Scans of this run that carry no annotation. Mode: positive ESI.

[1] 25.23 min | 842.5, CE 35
m/z: 254.2 255.2 272.3 282.0 320.1 353.1 385.3 422.2 436.1 454.2 472.3 508.3 535.2 553.3 571.3 672.5 780.6 798.5 807.5 812.5 824.6 825.5
rel_int: 61 125 133 57 57 91 82 57 465 189 123 59 263 236 141 56 83 698 59 178 1000 162

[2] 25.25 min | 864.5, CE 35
m/z: 410.2 611.4 664.4 690.5 708.4 760.5 786.5 802.5 804.0 804.6 805.7 816.6 819.9 820.6 822.6 828.5 829.6 834.5 845.0 845.9 846.6 847.6
rel_int: 38 14 64 46 761 39 32 87 119 428 19 21 38 313 27 64 13 66 15 127 1000 75

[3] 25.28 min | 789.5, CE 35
m/z: 330.3 361.3 429.3 443.1 476.3 494.1 512.3 514.2 524.3 526.1 542.1 577.4 607.2 624.8 625.5 643.4 681.5 727.5 745.3 753.5 770.8 771.5
rel_int: 100 219 160 110 122 115 105 107 101 126 209 381 94 83 257 198 162 89 108 176 355 1000

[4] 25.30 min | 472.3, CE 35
m/z: 140.1 158.1 175.1 212.1 254.1 255.1 272.2 280.3 393.2 425.8 428.9 430.1 436.2 437.4 442.3 449.4 453.3 454.2 455.2 456.7 462.2 463.0
rel_int: 83 100 161 121 84 1000 390 62 32 43 33 36 69 35 193 35 51 360 132 39 43 148

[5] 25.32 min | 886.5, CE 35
m/z: 513.3 752.5 771.8 795.2 796.1 812.5 822.2 823.5 824.6 825.5 826.4 838.3 842.4 844.5 849.5 850.3 854.1 855.3 856.4 866.4 867.6 868.7
rel_int: 20 14 15 15 17 45 14 12 48 40 50 14 1000 13 30 30 12 33 44 37 102 170

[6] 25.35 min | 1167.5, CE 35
m/z: 521.4 636.4 647.2 699.3 811.4 812.5 829.4 830.5 878.5 916.6 985.5 1038.6 1076.3 1107.8 1114.5 1130.9 1131.7 1132.5 1147.2 1148.7 1149.5 1150.6
rel_int: 116 41 27 42 28 58 36 33 167 37 26 27 31 35 33 65 91 140 36 132 324 1000

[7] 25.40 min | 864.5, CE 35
m/z: 410.2 593.3 664.4 690.5 707.8 708.4 749.6 760.4 786.6 802.6 803.9 804.6 805.7 816.6 820.5 822.5 828.4 834.0 834.7 844.8 846.5 847.6
rel_int: 29 12 46 35 39 562 11 31 20 64 104 355 18 11 299 18 62 19 36 22 1000 66

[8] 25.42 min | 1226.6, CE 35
m/z: 537.3 690.3 723.0 723.6 801.5 819.4 835.7 836.5 898.5 916.4 933.5 934.5 951.4 1045.6 1062.4 1063.4 1080.5 1098.5 1191.5 1207.8 1208.6 1209.6
rel_int: 88 115 79 112 102 312 86 852 77 105 303 192 570 81 115 152 605 497 193 168 1000 665

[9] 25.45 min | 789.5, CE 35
m/z: 361.3 429.3 476.4 512.2 514.5 524.4 526.4 542.4 577.3 625.3 643.4 676.4 681.5 682.5 734.3 745.5 753.0 753.7 766.9 770.0 770.8 771.5
rel_int: 230 147 116 133 112 147 113 190 444 323 196 103 156 103 103 107 114 122 146 115 343 1000

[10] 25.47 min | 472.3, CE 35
m/z: 140.1 157.9 175.1 212.1 255.0 272.1 280.1 385.3 426.3 427.3 429.3 430.3 436.1 437.3 442.2 444.3 450.1 454.0 455.1 456.7 462.7 463.6
rel_int: 66 102 154 126 1000 363 43 31 56 30 44 36 85 34 268 42 48 497 196 48 183 79

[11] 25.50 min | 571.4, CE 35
m/z: 212.1 255.1 272.2 368.3 454.3 472.3 476.9 478.0 525.2 526.5 535.2 540.7 541.5 543.2 549.6 551.5 552.4 553.2 554.3 561.0 561.9 562.8
rel_int: 58 281 89 63 51 48 44 55 79 57 109 44 142 69 73 57 76 1000 239 55 255 132

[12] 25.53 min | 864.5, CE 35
m/z: 410.3 459.4 664.4 690.4 708.4 760.5 786.6 790.5 802.5 803.7 804.6 805.6 816.4 820.5 822.4 828.5 834.0 834.6 844.4 845.8 846.5 847.5
rel_int: 29 17 51 54 703 39 23 20 72 75 486 23 21 340 23 64 20 45 23 133 1000 62

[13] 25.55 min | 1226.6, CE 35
m/z: 519.3 537.3 690.3 705.9 723.4 801.4 818.6 819.4 836.5 916.3 933.5 934.4 951.6 1062.6 1063.6 1079.8 1080.5 1098.6 1191.5 1208.1 1208.7 1209.7
rel_int: 77 130 157 86 226 112 96 370 1000 83 238 168 533 149 138 86 491 458 195 320 838 690

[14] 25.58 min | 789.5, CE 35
m/z: 361.3 413.2 429.2 443.1 476.3 514.4 524.3 526.4 542.2 577.3 607.3 625.3 643.4 681.4 682.4 743.0 745.6 753.4 758.0 770.2 770.8 771.5
rel_int: 173 100 132 115 125 94 120 86 149 390 116 241 199 131 86 92 110 125 84 215 272 1000

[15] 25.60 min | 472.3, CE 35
m/z: 140.1 158.1 175.1 212.1 254.6 255.3 272.1 280.3 426.5 427.5 428.4 430.4 436.1 437.2 442.2 444.0 449.9 453.2 454.2 455.4 462.6 463.4
rel_int: 86 122 261 118 276 1000 500 95 74 56 56 44 102 76 286 49 62 146 674 215 180 126

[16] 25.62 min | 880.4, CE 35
m/z: 333.3 348.1 548.3 602.2 647.3 680.3 724.5 765.7 818.5 819.5 820.5 825.7 835.9 836.6 843.7 844.4 849.5 860.5 861.5 862.4 863.4 868.5
rel_int: 108 130 244 216 107 414 125 101 102 104 136 104 191 400 109 129 106 99 628 1000 201 114

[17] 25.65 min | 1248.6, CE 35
m/z: 566.3 583.3 712.4 730.4 840.5 841.6 858.4 955.3 956.5 973.5 1074.7 1085.7 1102.2 1103.6 1120.6 1184.4 1189.4 1212.6 1218.7 1229.9 1230.7 1231.8
rel_int: 24 38 60 336 60 52 346 32 58 87 30 20 19 33 1000 25 17 42 19 195 366 59

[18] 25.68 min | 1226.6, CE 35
m/z: 537.3 672.2 690.5 723.4 801.4 819.5 836.4 933.5 934.4 951.5 1045.7 1062.5 1063.4 1079.9 1080.6 1098.0 1098.6 1190.7 1191.6 1208.0 1208.6 1209.5
rel_int: 81 83 150 267 94 267 1000 275 167 539 88 199 105 89 418 81 376 158 238 307 909 613

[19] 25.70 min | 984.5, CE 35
m/z: 389.3 477.2 490.3 542.0 560.2 578.3 590.2 591.3 655.3 673.3 691.4 709.2 720.6 784.4 802.3 820.4 838.2 922.4 930.4 940.4 948.3 966.3
rel_int: 52 52 61 101 102 62 65 191 75 262 230 56 86 72 183 216 91 87 75 239 194 1000

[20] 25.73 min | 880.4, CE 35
m/z: 333.2 348.1 462.3 530.2 548.2 602.4 647.2 680.3 724.3 765.7 819.5 820.6 834.1 835.3 836.4 843.6 844.7 848.5 849.7 861.3 862.4 863.5
rel_int: 78 144 72 93 216 76 141 267 77 88 94 116 119 119 436 155 194 81 106 528 1000 210

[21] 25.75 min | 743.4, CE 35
m/z: 255.0 272.1 320.1 337.1 436.2 454.2 628.9 664.6 695.3 697.6 699.5 706.5 707.4 711.9 712.8 713.5 715.9 721.6 724.3 725.3 726.5 733.9
rel_int: 96 66 65 54 47 46 64 42 74 47 220 58 60 104 66 106 49 47 133 1000 110 117

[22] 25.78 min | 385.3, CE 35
m/z: 175.1 254.1 271.1 272.2 286.1 298.2 300.0 323.4 332.3 339.2 340.4 341.2 342.1 349.2 350.2 357.1 366.3 367.1 368.1 375.9 376.8 385.1
rel_int: 652 132 77 77 63 77 50 54 87 65 65 146 54 798 58 145 198 1000 348 77 60 79

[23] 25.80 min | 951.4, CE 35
m/z: 408.2 537.3 658.5 723.2 770.5 787.4 788.4 805.4 835.8 836.4 843.5 891.3 906.6 907.5 910.5 914.7 915.4 916.4 921.5 932.6 933.3 934.3
rel_int: 120 190 120 244 130 157 313 342 254 1000 125 102 160 194 112 121 112 131 104 484 964 688

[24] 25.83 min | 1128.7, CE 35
m/z: 513.2 609.3 623.5 641.5 708.2 726.5 770.4 865.6 872.6 883.4 925.5 937.5 946.6 947.6 954.6 964.6 965.6 982.6 1000.5 1108.5 1109.8 1110.7
rel_int: 71 57 44 194 43 46 135 68 52 428 43 53 45 47 48 186 84 1000 160 61 104 464

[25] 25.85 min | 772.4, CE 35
m/z: 303.1 367.0 387.2 416.2 458.0 484.1 501.4 529.2 708.6 712.2 718.0 725.9 726.7 735.6 739.7 740.9 750.1 753.1 754.0 754.8 755.5 762.6
rel_int: 147 151 97 366 104 224 306 526 96 95 119 111 132 98 143 125 159 216 1000 309 141 153

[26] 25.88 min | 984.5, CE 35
m/z: 560.2 578.2 591.5 655.2 673.4 691.3 701.6 720.7 802.4 820.4 838.6 922.6 924.3 939.8 940.5 948.3 955.8 956.9 964.4 965.7 966.4 967.5
rel_int: 83 73 153 135 253 171 62 79 206 195 72 145 63 78 207 224 69 74 63 354 1000 91

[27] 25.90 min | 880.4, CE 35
m/z: 348.1 459.1 548.0 629.1 647.3 680.4 710.4 724.5 765.6 820.5 825.2 826.2 833.9 836.4 843.8 844.5 849.1 850.4 860.0 861.4 862.4 863.5
rel_int: 175 113 161 111 216 388 103 111 140 125 102 132 130 579 131 210 180 115 154 847 1000 178

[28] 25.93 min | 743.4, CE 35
m/z: 255.2 272.1 320.1 337.0 436.2 628.8 654.5 695.1 698.9 699.6 700.6 706.7 707.6 711.0 713.2 715.8 720.8 724.5 725.4 726.6 733.6 734.6
rel_int: 71 59 77 51 74 64 44 67 101 231 47 86 79 46 124 70 55 297 1000 52 106 60

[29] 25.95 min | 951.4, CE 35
m/z: 408.2 513.6 537.4 690.2 723.5 788.4 805.5 836.4 843.6 874.8 891.5 905.0 906.6 907.3 915.1 916.4 920.6 921.4 932.2 932.8 933.5 934.6
rel_int: 93 101 145 84 248 111 187 1000 155 125 121 104 86 164 258 115 165 109 239 230 549 582

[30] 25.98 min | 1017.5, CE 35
m/z: 421.4 439.4 466.4 534.2 552.3 579.3 671.5 680.3 681.4 699.4 738.5 756.5 799.4 817.5 853.4 871.4 889.6 973.5 981.7 987.5 998.7 999.6
rel_int: 79 94 76 276 182 162 227 249 385 387 143 84 125 316 215 688 98 93 159 105 170 1000

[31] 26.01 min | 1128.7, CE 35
m/z: 488.4 513.3 609.1 641.5 740.5 770.5 865.6 882.6 883.6 947.6 954.7 964.7 965.5 981.9 982.7 983.7 1000.4 1084.3 1092.3 1109.9 1110.5 1111.6
rel_int: 59 273 64 188 65 150 128 60 396 58 79 212 68 90 1000 70 218 81 185 220 582 97

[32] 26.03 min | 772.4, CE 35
m/z: 303.1 366.9 371.2 416.1 484.3 501.3 529.3 657.7 712.5 718.1 726.6 736.0 739.7 740.8 742.1 748.3 750.1 753.4 754.4 755.4 757.1 762.9
rel_int: 126 129 102 351 115 276 482 127 97 125 137 128 112 97 117 99 125 499 1000 158 118 218

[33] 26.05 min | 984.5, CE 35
m/z: 477.3 490.3 590.2 591.4 655.2 673.3 691.3 709.4 720.5 784.3 802.5 820.4 869.6 922.3 924.3 940.4 948.0 948.7 963.9 964.8 965.7 966.4
rel_int: 60 66 65 163 91 198 162 62 79 114 164 225 78 89 70 204 109 142 67 100 144 1000

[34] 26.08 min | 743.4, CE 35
m/z: 255.2 272.1 320.1 337.1 436.2 454.1 664.4 681.8 695.7 697.6 699.4 701.5 706.8 707.6 712.0 713.3 721.6 723.5 724.6 725.4 726.5 734.0
rel_int: 127 75 97 68 96 74 46 55 41 68 323 42 78 69 61 141 42 53 214 1000 134 103

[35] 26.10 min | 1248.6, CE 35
m/z: 712.4 730.3 840.5 841.5 857.9 858.6 955.4 956.5 965.3 973.4 1074.6 1102.6 1103.7 1120.5 1184.4 1204.4 1212.6 1213.7 1221.0 1229.7 1230.6 1231.5
rel_int: 78 342 55 91 52 307 42 58 40 116 57 72 37 1000 36 35 66 33 39 135 495 45

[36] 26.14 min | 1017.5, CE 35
m/z: 439.3 466.3 516.3 534.4 552.3 579.4 653.4 663.5 671.4 680.3 681.4 699.5 756.5 799.5 817.5 853.5 871.4 889.5 981.5 987.6 998.9 999.6
rel_int: 93 131 82 377 237 132 91 96 212 343 444 348 178 154 331 195 758 122 214 87 320 1000

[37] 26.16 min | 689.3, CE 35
m/z: 239.2 240.2 257.0 258.2 275.2 302.0 369.1 387.2 397.0 415.1 475.3 595.0 643.0 644.1 645.1 652.9 653.6 670.3 671.2 672.3 679.0 679.9
rel_int: 84 90 159 193 142 133 138 118 478 291 127 79 104 104 72 111 72 276 1000 482 77 203

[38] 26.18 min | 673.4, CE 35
m/z: 255.2 258.0 328.3 329.0 399.1 400.2 428.2 499.3 559.0 578.9 627.7 628.5 629.5 636.9 638.5 643.5 651.4 654.6 655.4 656.3 663.3 664.2
rel_int: 246 230 177 326 143 294 163 102 161 112 135 687 229 191 203 132 141 704 1000 781 212 315

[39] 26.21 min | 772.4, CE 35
m/z: 303.2 371.2 416.1 484.1 501.3 529.3 657.9 709.6 717.8 726.1 727.0 727.8 735.8 740.6 741.6 745.5 748.7 750.0 753.2 754.2 755.4 763.0
rel_int: 99 101 196 112 247 371 69 74 125 147 76 71 143 116 117 123 82 135 128 1000 107 83

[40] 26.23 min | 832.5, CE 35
m/z: 415.1 532.4 631.2 703.3 717.6 741.4 772.0 777.1 777.9 783.1 785.7 787.8 790.8 796.3 797.5 802.1 802.9 804.7 813.1 813.9 814.6 815.5
rel_int: 79 106 101 116 162 163 141 111 107 107 107 123 104 184 152 211 140 171 249 764 1000 306

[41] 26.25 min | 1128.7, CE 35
m/z: 513.4 641.3 700.7 770.6 865.6 883.6 925.2 954.3 964.7 965.6 982.5 1000.1 1000.8 1037.2 1084.0 1092.4 1093.6 1096.5 1104.3 1110.1 1110.8 1111.8
rel_int: 239 164 64 130 62 237 54 60 217 71 1000 80 73 58 73 182 58 73 70 337 666 164

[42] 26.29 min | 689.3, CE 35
m/z: 257.2 258.3 275.2 369.0 387.0 388.2 397.1 415.2 475.4 574.6 595.0 598.1 643.5 644.5 653.1 658.8 661.0 670.5 671.3 672.3 679.2 680.1
rel_int: 99 235 135 191 246 81 557 276 117 110 87 84 133 81 147 86 80 361 1000 521 158 172

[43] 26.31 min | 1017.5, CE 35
m/z: 439.4 466.4 534.2 552.3 579.5 663.1 671.3 680.3 681.4 699.4 738.0 756.4 799.6 817.6 853.5 871.4 889.6 973.4 981.4 987.4 998.1 999.4
rel_int: 65 77 275 150 102 93 151 179 295 273 67 72 102 217 127 468 69 80 214 113 107 1000

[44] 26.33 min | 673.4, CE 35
m/z: 212.1 255.2 258.0 327.9 328.8 399.3 400.1 499.2 544.9 545.5 579.8 628.4 629.5 637.3 638.5 642.5 643.3 654.6 655.5 656.4 663.6 664.4
rel_int: 117 196 262 101 285 132 244 115 220 288 106 500 278 197 203 126 103 870 1000 566 246 237

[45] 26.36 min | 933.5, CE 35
m/z: 343.2 458.3 804.3 818.2 842.5 861.4 871.6 888.9 889.6 896.5 897.5 898.4 900.4 902.3 903.5 905.4 906.3 913.9 914.7 915.4 916.3 921.2
rel_int: 84 100 142 82 180 117 67 79 289 71 117 81 79 74 101 189 74 72 172 1000 358 135

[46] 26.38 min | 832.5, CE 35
m/z: 717.7 741.4 744.7 745.7 778.3 785.4 786.4 787.5 788.6 794.1 796.0 796.7 799.9 800.9 802.4 805.5 810.6 812.6 813.5 814.4 815.5 822.9
rel_int: 144 88 53 95 56 59 104 80 146 65 107 61 52 77 187 64 66 126 267 1000 145 64

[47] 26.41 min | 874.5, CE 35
m/z: 461.3 575.4 674.4 723.9 759.7 814.2 828.1 829.5 830.6 831.7 838.0 838.7 842.1 843.4 844.5 845.6 853.6 854.5 855.6 856.5 857.3 862.3
rel_int: 111 124 172 97 175 165 92 118 136 90 202 89 121 476 551 89 124 168 440 1000 290 108

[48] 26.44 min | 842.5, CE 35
m/z: 255.1 272.2 353.1 385.3 422.2 436.2 440.4 454.2 472.2 535.2 553.2 571.4 672.5 780.4 798.5 800.5 806.3 807.5 812.5 823.9 824.6 825.5
rel_int: 133 168 109 78 66 548 67 218 138 328 263 139 64 161 917 65 109 79 226 384 1000 190

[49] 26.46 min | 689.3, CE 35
m/z: 239.2 257.2 258.2 275.3 387.1 397.1 415.0 475.4 575.3 597.2 598.4 618.3 643.1 644.2 645.2 653.0 660.4 661.4 670.4 671.3 672.4 680.0
rel_int: 65 73 150 79 117 244 259 87 98 68 100 75 81 71 138 175 119 104 411 1000 253 191

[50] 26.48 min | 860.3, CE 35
m/z: 613.2 630.2 688.2 731.3 745.4 751.1 769.3 788.2 796.6 799.3 800.3 806.8 814.4 815.4 816.5 824.4 829.2 832.3 839.7 841.0 841.7 842.4
rel_int: 138 444 276 188 229 246 241 203 120 113 231 120 163 155 217 263 122 201 152 258 592 1000

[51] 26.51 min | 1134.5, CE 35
m/z: 458.2 660.4 673.4 770.5 787.6 788.6 804.3 948.4 988.5 989.4 1006.5 1019.7 1048.4 1074.6 1098.1 1098.9 1099.7 1103.6 1114.6 1115.8 1116.6 1117.6
rel_int: 50 100 139 80 86 339 268 54 111 198 632 65 59 75 192 116 143 50 82 411 1000 959

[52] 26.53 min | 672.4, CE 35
m/z: 255.2 258.1 328.4 329.2 343.1 399.3 400.2 545.2 558.6 627.3 628.4 629.3 630.2 637.1 638.3 643.1 643.9 651.3 654.6 655.4 656.4 664.0
rel_int: 178 223 125 203 141 106 174 414 137 126 347 249 103 193 159 177 107 135 693 1000 569 289

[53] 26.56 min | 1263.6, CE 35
m/z: 545.4 660.4 673.5 788.5 915.4 933.4 1117.4 1134.9 1135.6 1148.6 1219.3 1220.2 1221.9 1226.8 1227.5 1228.6 1239.6 1241.5 1244.0 1244.9 1245.7 1246.9
rel_int: 31 45 49 162 112 98 265 65 228 57 56 31 42 63 270 75 37 73 40 250 1000 71

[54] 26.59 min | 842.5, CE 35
m/z: 254.0 255.1 272.1 306.2 353.1 385.3 436.2 454.2 472.5 507.4 535.2 553.3 571.4 780.5 798.6 800.6 806.5 807.5 812.5 823.8 824.6 825.5
rel_int: 56 151 164 58 92 72 431 187 106 57 287 220 120 114 646 57 90 73 171 160 1000 191

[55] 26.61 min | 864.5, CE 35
m/z: 664.4 690.5 708.5 749.7 760.7 784.8 786.4 802.7 803.8 804.5 818.0 820.5 822.6 828.3 829.5 832.8 834.5 844.8 846.0 846.7 847.8 851.7
rel_int: 59 43 661 66 31 48 30 88 76 432 43 344 35 109 38 46 60 33 319 1000 42 35

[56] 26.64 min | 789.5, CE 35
m/z: 458.3 577.4 625.4 643.3 660.4 661.5 673.7 674.6 716.9 734.6 745.3 746.3 752.8 753.6 757.9 758.9 761.3 766.9 770.2 770.8 771.5 772.3
rel_int: 106 205 164 112 273 178 118 157 107 180 311 121 130 149 151 134 122 155 171 707 1000 159

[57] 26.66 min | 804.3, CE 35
m/z: 343.1 458.3 653.4 689.2 690.1 731.6 732.5 740.9 749.4 750.3 755.2 757.6 760.3 767.5 768.2 776.0 776.9 782.1 783.7 785.6 786.5 787.3
rel_int: 156 240 125 148 168 85 167 93 81 82 107 86 227 81 133 102 97 145 103 1000 585 424

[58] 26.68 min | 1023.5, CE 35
m/z: 669.5 686.5 733.4 816.3 834.6 849.5 873.4 891.5 908.4 969.1 974.7 978.6 979.4 986.6 987.4 988.6 993.3 1003.0 1004.0 1004.8 1005.5 1006.6
rel_int: 115 1000 165 86 91 268 90 133 151 109 136 101 164 121 149 92 109 85 146 477 675 249

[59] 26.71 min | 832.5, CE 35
m/z: 631.7 717.8 741.4 773.7 777.6 782.7 784.6 787.5 788.3 789.1 795.8 796.7 800.3 801.4 802.7 804.8 810.0 812.1 813.9 814.7 815.5 822.9
rel_int: 70 130 92 73 107 82 83 70 116 80 238 106 77 88 187 123 77 83 1000 536 165 79

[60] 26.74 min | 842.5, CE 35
m/z: 254.1 255.2 272.2 353.0 385.3 436.1 440.3 454.2 472.2 535.2 553.3 571.5 780.6 797.5 798.5 800.4 806.7 811.9 812.6 823.8 824.6 825.6
rel_int: 66 148 122 98 92 476 66 208 146 265 259 169 90 67 736 65 63 65 217 281 1000 177

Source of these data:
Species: Homo sapiens
Instrument: Thermo LTQ XL
Sample: material: sweat; treatment: exercise on treadmill; method: gel loaded with 175ug_Peptide; fraction: gel slice 1; chromatography: Reversed phase; Easy-Spray PepMap 50µm x 150µm, 100Å, 2µm
Dataset: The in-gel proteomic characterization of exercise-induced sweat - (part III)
